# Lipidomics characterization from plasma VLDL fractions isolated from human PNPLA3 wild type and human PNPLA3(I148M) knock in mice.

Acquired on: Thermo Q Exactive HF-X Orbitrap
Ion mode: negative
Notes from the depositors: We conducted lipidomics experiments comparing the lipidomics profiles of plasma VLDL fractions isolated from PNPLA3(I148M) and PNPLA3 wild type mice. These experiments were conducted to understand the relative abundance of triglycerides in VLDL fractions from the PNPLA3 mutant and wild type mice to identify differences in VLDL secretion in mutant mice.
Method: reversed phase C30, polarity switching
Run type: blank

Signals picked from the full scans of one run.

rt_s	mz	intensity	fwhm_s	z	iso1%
4	236.759	1.4e5	17	-	-
5	444.771	2.1e5	22	-	-
5	227.793	2.0e5	21	-	-
5	447.832	1.8e5	11	-	-
5	445.834	1.7e5	21	-	-
5	226.893	9.7e4	19	-	-
5	412.808	7.4e4	6	-	-
6	299.817	1.1e5	8	-	-
7	448.766	2.0e5	17	-	-
7	561.879	1.3e5	9	-	-
7	437.803	1.3e5	29	-	-
7	458.796	1.3e5	18	-	-
7	435.805	1.2e5	21	-	-
7	464.828	9.6e4	11	-	-
8	380.931	2.0e5	38	-	-
8	249.006	1.9e5	19	-	-
8	466.827	8.9e4	7	-	-
8	224.913	6.3e4	35	-	-
9	346.847	1.1e5	15	-	-
10	316.949	6.9e4	10	-	-
12	346.994	6.2e4	16	-	-
12	235.825	6.0e4	12	-	-
17	1865.942	1.2e5	5	-	-
17	458.895	6.8e4	17	-	-
18	394.818	9.7e4	17	-	-
23	272.899	1.1e5	8	-	-
24	248.945	1.5e5	12	-	-
24	343.087	6.0e4	47	-	-
24	588.900	5.9e4	23	-	-
26	261.121	7.1e4	40	-	-
27	208.073	5.9e4	6	-	-
29	348.895	7.9e4	38	-	-
29	341.049	6.3e4	18	-	-
29	554.874	6.1e4	26	-	-
30	225.009	9.2e4	16	-	-
32	232.932	8.0e4	61	-	-
32	242.176	7.0e4	12	-	-
35	1865.937	1.0e5	6	-	-
35	250.160	6.4e4	39	-	-
36	439.913	6.6e4	32	-	-
37	1765.948	1.5e5	9	-	-
44	249.006	1.9e5	12	-	-
45	388.875	6.6e4	24	-	-
46	225.002	1.0e5	13	-	-
47	568.893	5.9e4	7	-	-
48	249.002	1.7e5	19	-	-
53	210.878	5.9e4	10	-	-
53	346.897	8.4e4	10	-	-
53	249.220	7.8e4	65	-	-
53	348.895	6.8e4	4	-	-
57	248.950	1.5e5	19	-	-
57	229.038	6.2e4	17	-	-
58	409.109	1.0e5	5	-	-
59	248.945	1.7e5	10	-	-
60	273.828	1.6e5	4	-	-
60	275.825	1.4e5	5	-	-
60	394.928	1.3e5	6	-	-
60	209.834	1.2e5	6	-	-
60	285.854	1.2e5	7	-	-
60	306.106	1.1e5	25	-	-
60	610.843	7.4e4	11	-	-
60	569.867	6.8e4	6	-	-
60	555.852	6.6e4	4	-	-
60	519.894	6.4e4	11	-	-
61	794.952	1.7e5	18	-	-
61	506.897	1.4e5	21	-	-
61	554.874	1.2e5	8	-	-
61	456.898	9.7e4	16	-	-
61	521.891	9.3e4	7	-	-
61	458.895	8.2e4	18	-	-
61	568.893	8.1e4	25	-	-
61	492.856	7.6e4	38	-	-
61	506.872	7.1e4	28	-	-
61	552.943	6.7e4	18	-	-
61	212.979	6.7e4	11	-	-
61	535.907	6.4e4	9	-	-
61	1865.935	8.8e4	5	-	-
61	249.119	6.8e4	29	-	-
61	556.871	6.5e4	10	-	-
62	550.945	8.4e4	20	-	-
63	508.894	7.6e4	17	-	-
63	514.922	7.1e4	51	-	-
63	466.945	6.9e4	44	-	-
64	248.731	1.5e5	26	-	-
64	249.213	8.7e4	21	-	-
64	316.949	6.7e4	9	-	-
65	244.908	1.8e5	9	-	-
65	246.906	1.8e5	10	-	-
65	584.906	1.3e5	23	-	-
66	214.145	7.9e4	8	-	-
67	251.096	1.8e5	7	-	-
67	261.121	7.7e4	38	-	-
67	329.108	7.6e4	33	-	-
67	844.949	6.9e4	30	-	-
68	228.160	1.3e5	5	-	-
68	534.931	5.9e4	12	-	-
69	240.855	6.7e4	49	-	-
69	500.907	9.8e4	4	-	-
69	221.082	7.4e4	20	-	-
70	248.941	2.0e5	5	-	-
